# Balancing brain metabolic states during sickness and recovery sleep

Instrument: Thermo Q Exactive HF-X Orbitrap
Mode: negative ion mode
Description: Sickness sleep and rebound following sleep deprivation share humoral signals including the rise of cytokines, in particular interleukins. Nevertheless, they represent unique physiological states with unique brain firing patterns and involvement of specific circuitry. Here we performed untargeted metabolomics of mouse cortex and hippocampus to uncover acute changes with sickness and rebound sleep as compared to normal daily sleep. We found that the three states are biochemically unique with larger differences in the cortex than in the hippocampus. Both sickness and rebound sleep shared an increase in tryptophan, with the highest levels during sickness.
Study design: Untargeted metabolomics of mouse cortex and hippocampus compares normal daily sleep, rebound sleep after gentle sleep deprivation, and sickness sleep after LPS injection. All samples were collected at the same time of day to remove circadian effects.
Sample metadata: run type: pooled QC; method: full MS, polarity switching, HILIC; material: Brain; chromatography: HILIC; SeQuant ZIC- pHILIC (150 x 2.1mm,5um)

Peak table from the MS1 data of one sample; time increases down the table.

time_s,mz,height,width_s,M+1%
653,156.942,3.9e6,18,-
653,156.951,3.3e6,11,-
653,87.476,2.8e6,14,-
653,138.935,2.2e6,18,-
653,156.929,2.1e6,14,-
653,86.976,1.7e6,10,-
653,86.969,1.1e6,9,-
653,156.934,8.8e5,14,-
653,407.838,7.1e5,14,-
653,86.980,5.4e5,11,-
654,96.969,4.8e6,21,-
654,186.935,4.7e6,13,-
654,156.950,4.1e6,14,-
654,86.968,2.6e6,12,-
654,86.976,2.2e6,10,-
654,205.938,1.6e6,12,-
654,131.722,7.9e5,13,-
654,107.963,7.2e5,10,-
654,156.982,7.0e5,13,-
654,248.887,6.9e5,14,-
654,550.831,6.2e5,8,-
654,86.989,5.8e5,10,-
654,156.911,5.7e5,16,-
654,196.926,5.4e5,11,-
654,394.837,4.4e5,23,-
655,878.814,4.5e6,35,-
655,174.949,4.2e6,4,-
655,790.832,2.3e6,12,-
655,174.946,2.1e6,17,-
655,966.796,1.8e6,39,-
655,350.937,1.6e6,14,-
655,550.842,1.4e6,13,-
655,215.937,1.2e6,17,-
655,78.957,1.1e6,7,-
655,305.069,8.2e5,10,-
655,548.866,6.6e5,15,-
655,549.856,6.3e5,14,-
655,238.969,5.7e5,16,-
655,889.799,5.0e5,8,-
655,403.832,4.7e5,11,-
655,107.465,4.1e5,9,-
656,350.977,1.2e6,16,-
656,78.953,8.4e5,11,-
656,95.994,7.9e5,10,-
656,94.983,7.3e5,11,-
656,237.124,5.6e5,16,-
656,94.998,5.1e5,14,-
657,174.943,3.6e6,14,-
657,174.968,1.9e6,16,-
657,174.984,8.7e5,17,-
657,611.145,5.5e5,8,-
658,374.888,7.0e5,3,-
659,98.025,3.7e5,66,-
662,286.897,8.8e5,12,-
662,272.887,4.5e5,23,-
663,88.988,1.5e6,8,-
663,85.029,5.3e5,13,-
663,78.957,4.7e5,4,-
663,967.297,3.8e5,19,-
663,76.970,3.1e5,13,-
664,448.897,3.2e5,19,-
665,84.009,2.0e6,61,-
665,201.412,4.3e5,10,-
665,75.009,3.9e5,27,-
666,173.009,2.3e6,8,-
666,129.019,9.8e5,11,-
666,350.869,7.2e5,19,-
666,78.965,3.4e5,10,-
666,196.895,3.0e5,19,-
667,138.971,4.1e6,8,-
667,138.020,3.7e6,37,-
667,112.985,7.3e5,484,-
667,216.925,5.5e5,100,-
667,801.817,3.4e5,10,-
667,314.935,3.0e5,9,-
670,214.937,4.9e6,7,-
670,342.939,6.3e5,6,-
670,171.103,4.3e5,31,-
671,96.969,4.2e6,4,-
671,174.936,2.7e6,8,-
671,78.957,4.0e5,11,-
672,98.956,6.7e5,10,-
672,68.232,4.3e5,13,-
672,273.923,3.8e5,10,-
672,703.852,3.0e5,33,-
673,448.888,2.0e6,13,-
673,78.958,1.3e6,8,-
673,115.040,1.1e6,135,-
673,196.924,4.1e5,11,-
673,68.232,3.1e5,15,-
674,157.123,4.2e6,7,-
674,482.961,4.8e5,7,-
674,135.945,4.5e5,15,-
675,219.175,3.1e6,51,-
676,101.061,4.1e6,4,-
676,156.950,1.3e6,7,-
676,275.017,1.1e6,8,-
676,450.981,7.5e5,8,-
676,132.030,4.5e5,88,-
677,174.936,2.6e6,9,-
